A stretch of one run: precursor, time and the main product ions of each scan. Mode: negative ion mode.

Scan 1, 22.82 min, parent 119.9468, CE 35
m/z 59.0135 (100) 60.0168 (7)

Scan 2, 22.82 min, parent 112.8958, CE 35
m/z 68.9955 (100) 88.1186 (44) 99.0081 (42) 108.1493 (42)

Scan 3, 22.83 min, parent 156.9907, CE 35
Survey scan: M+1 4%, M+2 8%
m/z 59.0135 (100)

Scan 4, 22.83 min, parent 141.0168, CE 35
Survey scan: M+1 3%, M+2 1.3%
m/z 59.0135 (100)

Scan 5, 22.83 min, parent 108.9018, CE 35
m/z 62.9645 (97) 67.0609 (82) 74.0020 (83) 85.0506 (100) 106.8697 (80)

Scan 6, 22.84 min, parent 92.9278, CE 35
m/z 54.1809 (64) 59.0134 (60) 60.4991 (52) 65.0141 (100) 77.4777 (53) 79.5668 (50) 87.6270 (53) 88.4798 (55) 90.2563 (51) 91.3556 (63)

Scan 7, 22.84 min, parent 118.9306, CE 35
m/z 59.0135 (100)

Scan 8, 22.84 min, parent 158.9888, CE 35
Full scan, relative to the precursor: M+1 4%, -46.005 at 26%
m/z 59.0135 (100) 60.0167 (4) 61.0176 (5)

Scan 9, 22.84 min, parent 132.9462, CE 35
m/z 59.0134 (100) 60.0973 (25) 60.7283 (22) 61.7486 (25) 67.0402 (23) 76.5168 (24) 76.6571 (21) 91.5636 (25) 98.8192 (26) 105.3851 (24)

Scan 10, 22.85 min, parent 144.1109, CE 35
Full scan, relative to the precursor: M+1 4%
m/z 59.0135 (48) 61.9879 (91) 77.0396 (45) 93.9371 (41) 140.9406 (44) 144.1105 (100)

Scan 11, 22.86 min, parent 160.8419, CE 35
m/z 50.9955 (50) 59.0135 (92) 61.9878 (65) 105.1395 (51) 160.8416 (100)

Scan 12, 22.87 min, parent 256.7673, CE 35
m/z 59.0135 (63) 63.9792 (13) 90.0153 (12) 108.9015 (100) 213.9379 (12) 221.0219 (13) 239.1643 (12)

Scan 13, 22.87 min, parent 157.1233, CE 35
m/z 59.0135 (100)

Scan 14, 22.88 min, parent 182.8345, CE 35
m/z 51.1767 (36) 62.5271 (28) 69.6628 (27) 81.8081 (29) 89.7538 (26) 92.6584 (29) 108.8863 (29) 108.9014 (100) 168.4290 (30) 173.5434 (51)

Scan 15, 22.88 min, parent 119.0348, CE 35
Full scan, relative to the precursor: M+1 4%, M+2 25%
m/z 59.0135 (100)

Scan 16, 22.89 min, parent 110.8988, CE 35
m/z 54.8659 (88) 58.1793 (100) 59.1133 (81) 78.9428 (90) 91.5708 (98)

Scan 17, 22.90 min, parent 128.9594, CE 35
m/z 53.3843 (100) 60.5218 (93) 64.8469 (93) 68.9779 (94) 73.5264 (100) 80.9420 (90) 93.1128 (83)

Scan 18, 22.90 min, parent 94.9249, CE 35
m/z 51.2458 (41) 52.8617 (52) 53.9102 (40) 57.5709 (38) 57.5764 (44) 58.9819 (46) 72.3407 (38) 76.9695 (100) 79.7448 (47)

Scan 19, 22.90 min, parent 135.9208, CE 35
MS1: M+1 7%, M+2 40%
m/z 58.2284 (20) 60.4225 (19) 61.0572 (20) 61.9881 (100) 69.8165 (17) 82.3322 (17)

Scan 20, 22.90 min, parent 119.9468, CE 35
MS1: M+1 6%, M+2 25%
m/z 59.0135 (100) 60.0168 (7)

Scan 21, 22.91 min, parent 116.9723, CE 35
m/z 50.0770 (28) 59.0134 (100) 73.0023 (36) 99.9253 (93)

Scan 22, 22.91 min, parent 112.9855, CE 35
m/z 55.5216 (69) 58.0311 (72) 60.4834 (61) 61.1536 (62) 68.9953 (100) 105.2047 (71) 106.4623 (79)

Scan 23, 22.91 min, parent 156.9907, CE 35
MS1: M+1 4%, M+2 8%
m/z 59.0135 (100)

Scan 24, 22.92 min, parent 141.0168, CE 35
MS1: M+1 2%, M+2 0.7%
m/z 59.0135 (100)

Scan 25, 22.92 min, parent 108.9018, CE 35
m/z 50.1347 (87) 50.8795 (95) 51.0510 (82) 51.0830 (82) 55.3888 (86) 69.4856 (94) 77.5074 (92) 99.1094 (100) 99.9232 (95)

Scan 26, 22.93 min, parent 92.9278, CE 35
m/z 59.0134 (59) 65.0141 (100) 77.7589 (58) 84.3796 (60) 84.4444 (63)

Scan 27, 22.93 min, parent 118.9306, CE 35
m/z 59.0135 (100)

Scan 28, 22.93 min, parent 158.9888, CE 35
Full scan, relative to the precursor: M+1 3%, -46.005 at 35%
m/z 59.0135 (100) 60.0168 (3) 61.0176 (4)

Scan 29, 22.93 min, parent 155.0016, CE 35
m/z 59.0135 (100)

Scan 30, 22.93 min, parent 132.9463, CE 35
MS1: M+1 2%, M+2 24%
m/z 51.1563 (18) 59.0135 (100) 61.8358 (17) 70.6164 (18) 83.2846 (18) 84.3210 (16) 84.3243 (16) 85.3657 (16) 116.0040 (19) 124.0729 (16)

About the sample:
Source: Vibrio cholerae
MS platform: Thermo Fusion Orbitrap
Strain: N16961 background
Method: hilic neg
Material: bacterial cells
Sample: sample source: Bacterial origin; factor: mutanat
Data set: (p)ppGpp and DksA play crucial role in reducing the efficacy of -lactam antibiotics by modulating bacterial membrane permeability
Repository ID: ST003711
